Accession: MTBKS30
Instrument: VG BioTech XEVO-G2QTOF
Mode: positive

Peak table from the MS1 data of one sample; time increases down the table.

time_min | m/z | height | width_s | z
12.07 | 925.632 | 2.9e2 | 5 | -
12.07 | 441.326 | 2.2e2 | 5 | -
12.07 | 102.073 | 1.5e2 | 12 | -
12.07 | 541.223 | 1.3e2 | 8 | -
12.07 | 331.152 | 1.3e2 | 8 | -
12.10 | 111.020 | 3.2e2 | 4 | -
12.10 | 187.124 | 2.7e2 | 6 | -
12.10 | 121.066 | 2.0e2 | 7 | -
12.10 | 100.076 | 1.3e2 | 12 | -
12.12 | 191.961 | 1.9e2 | 15 | -
12.12 | 428.385 | 1.8e2 | 5 | -
12.12 | 251.183 | 1.8e2 | 5 | -
12.13 | 337.210 | 2.5e2 | 6 | -
12.13 | 353.210 | 2.3e2 | 16 | -
12.13 | 504.310 | 2.1e2 | 6 | -
12.13 | 731.139 | 1.7e2 | 6 | -
12.13 | 317.136 | 1.7e2 | 3 | -
12.13 | 129.064 | 1.4e2 | 11 | -
12.13 | 705.476 | 1.3e2 | 5 | -
12.14 | 347.184 | 2.3e2 | 9 | -
12.14 | 284.332 | 1.6e2 | 6 | -
12.14 | 235.131 | 1.2e2 | 5 | -
12.15 | 242.282 | 3.5e2 | 4 | -
12.15 | 275.124 | 2.1e2 | 11 | -
12.15 | 467.339 | 1.7e2 | 4 | -
12.17 | 234.964 | 3.6e2 | 6 | -
12.17 | 526.237 | 1.6e2 | 8 | -
12.18 | 351.195 | 2.9e2 | 4 | -
12.18 | 170.097 | 1.9e2 | 5 | -
12.18 | 273.170 | 1.6e2 | 14 | -
12.18 | 377.139 | 1.2e2 | 11 | -
12.19 | 236.145 | 2.6e2 | 3 | -
12.19 | 171.154 | 2.2e2 | 6 | -
12.19 | 969.639 | 2.0e2 | 8 | -
12.19 | 379.153 | 1.3e2 | 13 | -
12.19 | 350.186 | 1.3e2 | 8 | -
12.21 | 338.345 | 2.0e2 | 5 | -
12.21 | 589.413 | 1.5e2 | 5 | -
12.21 | 413.179 | 1.3e2 | 14 | -
12.24 | 231.098 | 3.2e2 | 10 | -
12.24 | 187.127 | 2.4e2 | 16 | -
12.24 | 111.020 | 2.3e2 | 7 | -
12.24 | 363.161 | 2.1e2 | 8 | -
12.24 | 100.074 | 1.4e2 | 10 | -
12.24 | 143.128 | 1.4e2 | 6 | -
12.24 | 247.110 | 1.3e2 | 7 | -
12.25 | 525.240 | 2.8e2 | 6 | -
12.25 | 365.171 | 2.4e2 | 7 | -
12.25 | 102.071 | 1.6e2 | 6 | -
12.25 | 111.090 | 1.2e2 | 14 | -
12.26 | 112.086 | 3.9e2 | 17 | -
12.26 | 171.145 | 3.8e2 | 10 | -
12.26 | 240.164 | 3.3e2 | 8 | -
12.26 | 202.181 | 3.3e2 | 9 | -
12.26 | 200.164 | 2.5e2 | 22 | -
12.26 | 279.095 | 2.0e2 | 7 | -
12.26 | 135.077 | 1.9e2 | 10 | -
12.26 | 142.097 | 1.3e2 | 8 | -
12.27 | 284.334 | 2.6e2 | 3 | -
12.27 | 236.142 | 2.4e2 | 8 | -
12.27 | 251.182 | 2.4e2 | 13 | -
12.27 | 355.416 | 1.9e2 | 6 | -
12.27 | 363.145 | 1.7e2 | 4 | -
12.27 | 236.956 | 1.4e2 | 5 | -
12.27 | 309.116 | 1.3e2 | 2 | -
12.29 | 136.019 | 2.2e2 | 6 | -
12.29 | 231.104 | 2.0e2 | 4 | -
12.29 | 526.225 | 1.6e2 | 5 | -
12.29 | 337.210 | 1.5e2 | 7 | -
12.30 | 124.087 | 4.1e2 | 16 | -
12.30 | 234.961 | 3.8e2 | 7 | -
12.30 | 349.182 | 3.7e2 | 6 | -
12.30 | 565.141 | 3.0e2 | 5 | -
12.31 | 246.117 | 1.7e2 | 4 | -
12.31 | 425.149 | 1.4e2 | 7 | -
12.32 | 182.189 | 3.9e2 | 5 | -
12.32 | 242.283 | 2.5e2 | 9 | -
12.32 | 233.078 | 2.1e2 | 7 | -
12.32 | 347.190 | 1.8e2 | 12 | -
12.32 | 275.132 | 1.5e2 | 6 | -
12.32 | 227.185 | 1.2e2 | 12 | -
12.33 | 170.093 | 1.7e2 | 5 | -
12.33 | 853.567 | 1.3e2 | 7 | -
12.34 | 254.153 | 4.1e2 | 5 | -
12.34 | 363.156 | 3.1e2 | 5 | -
12.34 | 381.167 | 2.0e2 | 6 | -
12.34 | 121.063 | 1.4e2 | 5 | -
12.35 | 236.963 | 4.0e2 | 21 | -
12.35 | 171.149 | 3.2e2 | 8 | -
12.35 | 143.123 | 2.1e2 | 8 | -
12.35 | 352.189 | 1.1e2 | 6 | -
12.39 | 200.165 | 2.9e2 | 9 | -
12.39 | 102.092 | 1.4e2 | 7 | -
12.39 | 235.178 | 1.4e2 | 7 | -
12.39 | 295.222 | 1.3e2 | 5 | -
12.40 | 349.177 | 4.0e2 | 5 | -
12.40 | 234.968 | 3.5e2 | 8 | -
12.40 | 129.066 | 2.0e2 | 6 | -
12.40 | 231.104 | 1.6e2 | 6 | -
12.40 | 429.010 | 1.2e2 | 4 | -
12.42 | 351.183 | 2.9e2 | 5 | -
12.42 | 236.147 | 2.2e2 | 11 | -
12.42 | 279.098 | 2.0e2 | 3 | -
12.42 | 112.018 | 1.5e2 | 9 | -
12.42 | 136.021 | 1.9e2 | 4 | -
12.42 | 198.153 | 1.6e2 | 10 | -
12.42 | 369.198 | 1.3e2 | 21 | -
12.43 | 354.413 | 3.6e2 | 15 | -
12.43 | 525.231 | 2.5e2 | 8 | -
12.43 | 351.204 | 1.8e2 | 10 | -
12.45 | 347.183 | 1.9e2 | 18 | -
12.45 | 149.018 | 1.3e2 | 5 | -
12.46 | 275.126 | 2.9e2 | 3 | -
12.46 | 207.159 | 2.8e2 | 22 | -
12.46 | 366.378 | 2.3e2 | 4 | -
12.46 | 338.346 | 1.8e2 | 10 | -
12.46 | 519.290 | 1.5e2 | 5 | -
12.46 | 275.991 | 1.4e2 | 10 | -
12.46 | 139.916 | 1.3e2 | 9 | -
12.46 | 897.584 | 1.2e2 | 5 | -
12.47 | 135.082 | 1.9e2 | 10 | -
12.47 | 425.159 | 1.8e2 | 6 | -
12.47 | 399.196 | 1.6e2 | 8 | -
12.48 | 536.157 | 3.8e2 | 7 | -
12.48 | 705.133 | 1.3e2 | 16 | -
12.51 | 236.142 | 2.8e2 | 7 | -
12.52 | 111.020 | 2.5e2 | 7 | -
12.52 | 184.986 | 1.5e2 | 11 | -
12.53 | 255.157 | 2.5e2 | 5 | -
12.53 | 429.239 | 2.0e2 | 7 | -
12.54 | 171.149 | 4.1e2 | 17 | -
12.54 | 231.100 | 3.3e2 | 5 | -
12.55 | 351.189 | 3.2e2 | 5 | -
12.55 | 235.181 | 2.2e2 | 8 | -
12.55 | 569.356 | 1.7e2 | 3 | -
12.55 | 379.149 | 1.3e2 | 1 | -
12.55 | 517.295 | 1.2e2 | 8 | -
12.56 | 170.097 | 1.7e2 | 20 | -
12.57 | 365.170 | 3.2e2 | 5 | -
12.57 | 242.281 | 2.9e2 | 4 | -
12.57 | 198.148 | 2.8e2 | 14 | -
12.57 | 399.189 | 2.3e2 | 15 | -
12.57 | 143.127 | 1.5e2 | 11 | -
12.58 | 557.103 | 4.0e2 | 3 | -
12.58 | 183.192 | 1.2e2 | 2 | -
12.59 | 409.176 | 2.3e2 | 8 | -
12.59 | 135.079 | 1.7e2 | 6 | -
12.59 | 202.183 | 4.2e2 | 5 | -
12.59 | 351.197 | 2.6e2 | 5 | -
12.60 | 122.925 | 1.6e2 | 6 | -
12.60 | 279.095 | 1.4e2 | 5 | -
12.61 | 234.960 | 3.5e2 | 8 | -
12.61 | 231.102 | 1.9e2 | 8 | -
12.62 | 525.221 | 3.3e2 | 11 | -
12.62 | 353.214 | 2.0e2 | 4 | -
12.62 | 105.109 | 1.4e2 | 8 | -
12.65 | 200.167 | 3.3e2 | 16 | -
12.65 | 275.126 | 2.3e2 | 7 | -
12.65 | 236.144 | 2.3e2 | 9 | -
12.65 | 86.079 | 1.2e2 | 14 | -
12.66 | 429.237 | 2.1e2 | 5 | -
12.66 | 184.134 | 1.8e2 | 10 | -
12.67 | 182.188 | 2.8e2 | 2 | -
12.67 | 349.186 | 2.6e2 | 6 | -
12.67 | 184.130 | 1.5e2 | 12 | -
12.67 | 212.168 | 1.1e2 | 4 | -
12.68 | 240.162 | 4.0e2 | 6 | -
12.68 | 236.962 | 3.9e2 | 3 | -
12.68 | 351.192 | 3.2e2 | 4 | -
12.68 | 143.124 | 1.8e2 | 9 | -
12.68 | 111.092 | 1.6e2 | 11 | -
12.68 | 277.987 | 1.2e2 | 7 | -
12.69 | 229.142 | 1.5e2 | 8 | -
12.69 | 189.954 | 1.2e2 | 11 | -
12.70 | 187.125 | 2.3e2 | 6 | -
12.70 | 273.169 | 1.9e2 | 5 | -
12.70 | 413.170 | 1.2e2 | 5 | -
12.72 | 102.124 | 3.7e2 | 4 | -
12.72 | 207.161 | 2.5e2 | 4 | -
12.72 | 391.286 | 2.0e2 | 3 | -
12.73 | 504.306 | 1.5e2 | 3 | -
12.73 | 399.170 | 1.3e2 | 4 | -
12.74 | 143.126 | 2.6e2 | 6 | -
12.74 | 251.183 | 1.9e2 | 5 | -
12.74 | 70.065 | 1.7e2 | 3 | -
12.74 | 431.016 | 1.6e2 | 8 | -
12.74 | 170.094 | 1.4e2 | 5 | -
12.76 | 135.081 | 1.7e2 | 6 | -
12.81 | 176.952 | 3.2e2 | 6 | -
12.81 | 98.960 | 3.1e2 | 3 | -
12.81 | 191.478 | 1.2e2 | 5 | -
12.82 | 114.014 | 4.1e2 | 3 | -
12.82 | 167.012 | 3.5e2 | 4 | -
12.82 | 113.517 | 2.9e2 | 4 | -
12.82 | 102.034 | 2.6e2 | 6 | -
12.83 | 125.987 | 2.4e2 | 3 | -
12.83 | 199.026 | 1.7e2 | 5 | -
12.83 | 181.980 | 1.6e2 | 4 | -
12.83 | 180.967 | 1.6e2 | 5 | -
12.84 | 153.957 | 1.2e2 | 6 | -
12.84 | 89.007 | 1.2e2 | 4 | -
12.85 | 125.964 | 3.6e2 | 3 | -
12.85 | 179.999 | 3.4e2 | 4 | -
12.85 | 114.016 | 1.8e2 | 5 | -
12.85 | 166.984 | 1.7e2 | 6 | -
12.85 | 183.959 | 1.6e2 | 7 | -
12.86 | 127.971 | 2.5e2 | 10 | -
12.86 | 169.086 | 1.6e2 | 2 | -
12.86 | 252.461 | 1.5e2 | 5 | -
12.86 | 125.960 | 1.4e2 | 3 | -
12.86 | 151.980 | 1.2e2 | 8 | -
12.87 | 202.952 | 2.6e2 | 5 | -
12.87 | 130.963 | 2.4e2 | 5 | -
12.87 | 142.993 | 1.8e2 | 2 | -
12.87 | 124.957 | 1.7e2 | 3 | -
12.88 | 140.951 | 2.9e2 | 11 | -
12.88 | 89.509 | 2.1e2 | 5 | -
12.88 | 102.010 | 2.0e2 | 4 | -
12.88 | 108.960 | 1.7e2 | 7 | -
12.88 | 130.491 | 1.6e2 | 6 | -
12.88 | 200.972 | 1.6e2 | 5 | -
12.88 | 166.952 | 1.3e2 | 5 | -
12.88 | 170.962 | 1.2e2 | 5 | -
12.89 | 144.984 | 3.3e2 | 1 | -
12.89 | 144.979 | 2.8e2 | 3 | -
12.92 | 258.884 | 2.4e2 | 5 | -
12.92 | 258.907 | 2.4e2 | 3 | -
12.92 | 255.920 | 2.9e2 | 4 | -
12.92 | 286.908 | 2.2e2 | 3 | -
12.92 | 353.836 | 2.1e2 | 3 | -
12.92 | 283.913 | 1.9e2 | 4 | -
12.92 | 213.885 | 1.3e2 | 3 | -
12.92 | 124.953 | 1.3e2 | 4 | -
12.93 | 284.912 | 3.3e2 | 3 | -
12.93 | 249.913 | 2.9e2 | 3 | -
12.93 | 286.903 | 1.7e2 | 2 | -
12.93 | 313.819 | 1.6e2 | 2 | -
12.93 | 160.982 | 2.9e2 | 2 | -
12.93 | 239.889 | 2.1e2 | 3 | -
12.93 | 188.957 | 1.9e2 | 5 | -
12.93 | 258.889 | 1.8e2 | 3 | -
12.94 | 113.964 | 3.6e2 | 3 | -
12.94 | 112.522 | 1.2e2 | 4 | -
12.94 | 102.013 | 4.0e2 | 9 | -
12.94 | 341.810 | 2.7e2 | 2 | -
12.94 | 242.882 | 1.9e2 | 4 | -
12.94 | 141.987 | 1.2e2 | 2 | -
12.94 | 195.987 | 1.1e2 | 3 | -
12.95 | 159.985 | 1.2e2 | 2 | -
12.95 | 90.008 | 1.6e2 | 2 | -
12.95 | 126.957 | 1.6e2 | 3 | -
12.95 | 255.923 | 1.5e2 | 5 | -
12.95 | 161.978 | 1.4e2 | 2 | -
12.96 | 111.523 | 2.5e2 | 10 | -
12.96 | 106.084 | 1.2e2 | 4 | -
12.97 | 90.502 | 2.6e2 | 2 | -
12.97 | 183.983 | 2.5e2 | 7 | -
12.97 | 131.533 | 1.9e2 | 3 | -
12.97 | 167.984 | 1.2e2 | 4 | -
12.97 | 102.035 | 1.2e2 | 4 | -
12.98 | 172.958 | 2.4e2 | 5 | -
12.98 | 109.021 | 1.8e2 | 9 | -
12.98 | 242.983 | 3.7e2 | 4 | -
12.98 | 140.991 | 1.9e2 | 3 | -
12.98 | 190.961 | 1.7e2 | 8 | -
12.98 | 153.011 | 1.7e2 | 5 | -
12.99 | 146.981 | 2.2e2 | 5 | -
12.99 | 170.965 | 1.6e2 | 6 | -
13.00 | 180.987 | 2.4e2 | 6 | -
13.00 | 284.915 | 1.9e2 | 4 | -
13.00 | 152.995 | 1.9e2 | 11 | -
13.00 | 154.962 | 1.7e2 | 12 | -
13.00 | 181.975 | 1.4e2 | 6 | -
13.00 | 144.987 | 1.4e2 | 6 | -
13.00 | 138.995 | 1.3e2 | 7 | -
13.00 | 140.959 | 1.2e2 | 8 | -
13.01 | 182.965 | 4.2e2 | 12 | -
13.01 | 98.512 | 3.8e2 | 18 | -
13.01 | 137.988 | 2.3e2 | 9 | -
13.01 | 234.950 | 1.5e2 | 4 | -
13.01 | 170.467 | 1.2e2 | 8 | -
13.03 | 159.966 | 3.9e2 | 13 | -
13.03 | 156.991 | 2.5e2 | 3 | -
13.03 | 181.979 | 2.3e2 | 11 | -
13.03 | 115.964 | 2.0e2 | 9 | -
13.03 | 168.002 | 1.6e2 | 8 | -
13.04 | 109.023 | 1.9e2 | 12 | -
13.04 | 137.984 | 1.5e2 | 7 | -
13.04 | 131.927 | 1.2e2 | 12 | -
13.07 | 169.964 | 3.4e2 | 16 | -
13.07 | 137.963 | 1.9e2 | 14 | -
13.07 | 184.959 | 1.4e2 | 9 | -
13.07 | 172.995 | 1.2e2 | 5 | -
13.08 | 142.961 | 3.6e2 | 3 | -
13.08 | 97.969 | 2.4e2 | 7 | -
13.08 | 219.929 | 1.3e2 | 6 | -
13.08 | 137.967 | 1.2e2 | 7 | -
13.08 | 155.972 | 1.2e2 | 6 | -
13.09 | 159.961 | 2.5e2 | 7 | -
13.09 | 155.994 | 1.6e2 | 9 | -
13.09 | 149.931 | 1.6e2 | 10 | -
13.11 | 147.969 | 1.5e2 | 8 | -
13.12 | 149.989 | 1.8e2 | 5 | -
13.12 | 199.978 | 1.2e2 | 8 | -
13.13 | 154.967 | 4.1e2 | 21 | -
13.13 | 223.991 | 1.6e2 | 8 | -
13.14 | 156.965 | 3.9e2 | 20 | -
13.14 | 140.992 | 2.1e2 | 3 | -
13.14 | 145.953 | 1.6e2 | 10 | -
13.14 | 208.943 | 1.2e2 | 14 | -
13.14 | 200.975 | 1.2e2 | 7 | -
13.15 | 282.908 | 1.6e2 | 7 | -
13.15 | 114.969 | 1.5e2 | 13 | -
13.15 | 131.930 | 1.5e2 | 2 | -
13.15 | 90.008 | 1.4e2 | 8 | -
13.16 | 97.967 | 2.0e2 | 14 | -
13.16 | 183.993 | 1.5e2 | 7 | -
13.16 | 275.898 | 1.3e2 | 9 | -
13.17 | 111.985 | 2.8e2 | 5 | -
13.17 | 172.955 | 1.6e2 | 4 | -
13.17 | 147.931 | 1.5e2 | 20 | -
13.17 | 236.943 | 1.3e2 | 8 | -
13.20 | 90.508 | 1.2e2 | 9 | -
13.21 | 258.882 | 2.6e2 | 7 | -
13.21 | 156.969 | 2.6e2 | 11 | -
13.22 | 128.970 | 2.2e2 | 5 | -
13.22 | 287.886 | 1.8e2 | 6 | -
13.23 | 142.959 | 4.0e2 | 8 | -
13.24 | 202.949 | 4.0e2 | 11 | -
13.24 | 183.962 | 1.3e2 | 6 | -
13.25 | 145.928 | 2.2e2 | 10 | 1
13.25 | 112.956 | 1.3e2 | 4 | -
13.25 | 187.956 | 1.2e2 | 11 | -
13.25 | 171.998 | 2.3e2 | 4 | -
13.26 | 96.960 | 4.1e2 | 14 | -
13.27 | 139.960 | 3.0e2 | 5 | -
13.27 | 125.962 | 2.0e2 | 5 | -
13.27 | 126.970 | 1.7e2 | 7 | -
13.27 | 219.922 | 1.4e2 | 4 | -
13.27 | 131.927 | 1.3e2 | 9 | -
13.28 | 111.980 | 1.4e2 | 4 | -
13.28 | 172.953 | 1.3e2 | 13 | -
13.30 | 275.884 | 1.7e2 | 6 | -
13.30 | 135.942 | 1.3e2 | 9 | -
13.31 | 154.961 | 1.9e2 | 6 | -
13.31 | 193.917 | 1.4e2 | 6 | -
13.34 | 208.941 | 1.9e2 | 4 | -
13.34 | 111.966 | 1.7e2 | 3 | -
13.35 | 145.931 | 2.4e2 | 6 | -
13.35 | 126.974 | 1.6e2 | 6 | -
13.35 | 195.988 | 1.2e2 | 5 | -
13.35 | 199.989 | 2.2e2 | 6 | -
13.36 | 172.978 | 1.7e2 | 9 | -
13.36 | 180.987 | 1.4e2 | 3 | -
13.37 | 303.888 | 1.5e2 | 5 | -
13.37 | 201.956 | 1.4e2 | 10 | -
13.38 | 291.952 | 1.3e2 | 4 | -
13.38 | 276.898 | 1.2e2 | 4 | -
13.39 | 147.932 | 1.3e2 | 7 | -
13.40 | 182.964 | 2.7e2 | 8 | -
13.40 | 241.877 | 1.2e2 | 3 | -
13.41 | 236.935 | 1.2e2 | 6 | -
13.42 | 202.955 | 2.6e2 | 5 | -
13.42 | 142.958 | 3.2e2 | 8 | -
13.42 | 199.986 | 1.6e2 | 7 | -
13.43 | 182.957 | 1.7e2 | 5 | -
13.43 | 161.969 | 1.3e2 | 11 | -
13.44 | 258.888 | 2.3e2 | 10 | -
13.44 | 241.886 | 1.8e2 | 5 | -
13.44 | 111.020 | 1.7e2 | 4 | -
13.44 | 169.966 | 1.7e2 | 6 | -
13.44 | 184.959 | 1.6e2 | 4 | -
13.44 | 186.980 | 1.6e2 | 8 | -
13.48 | 96.962 | 2.6e2 | 7 | -
13.48 | 186.982 | 2.2e2 | 17 | -
13.48 | 128.970 | 1.7e2 | 5 | -
13.49 | 159.971 | 3.8e2 | 6 | -
13.49 | 154.993 | 1.8e2 | 2 | -
13.49 | 183.985 | 1.2e2 | 6 | -
13.51 | 145.928 | 2.7e2 | 7 | -
13.51 | 130.010 | 2.0e2 | 9 | -
13.51 | 131.965 | 1.8e2 | 2 | -
13.51 | 114.968 | 1.2e2 | 9 | -
13.52 | 154.966 | 2.3e2 | 9 | -
13.52 | 184.989 | 2.3e2 | 4 | -
13.53 | 183.965 | 1.6e2 | 3 | -
13.53 | 202.950 | 1.7e2 | 3 | -
13.53 | 126.957 | 1.4e2 | 4 | -
13.53 | 111.967 | 1.3e2 | 4 | -
13.54 | 171.995 | 1.8e2 | 3 | -
13.54 | 241.878 | 1.7e2 | 2 | -
13.55 | 258.884 | 2.7e2 | 10 | -
13.55 | 161.970 | 1.4e2 | 8 | -
13.55 | 145.954 | 2.3e2 | 10 | -
13.55 | 112.954 | 1.5e2 | 3 | -
13.56 | 187.960 | 2.4e2 | 5 | -
13.56 | 140.993 | 1.6e2 | 3 | -
13.57 | 158.005 | 2.7e2 | 1 | -
13.57 | 208.944 | 1.4e2 | 4 | -
13.57 | 235.869 | 1.8e2 | 3 | -
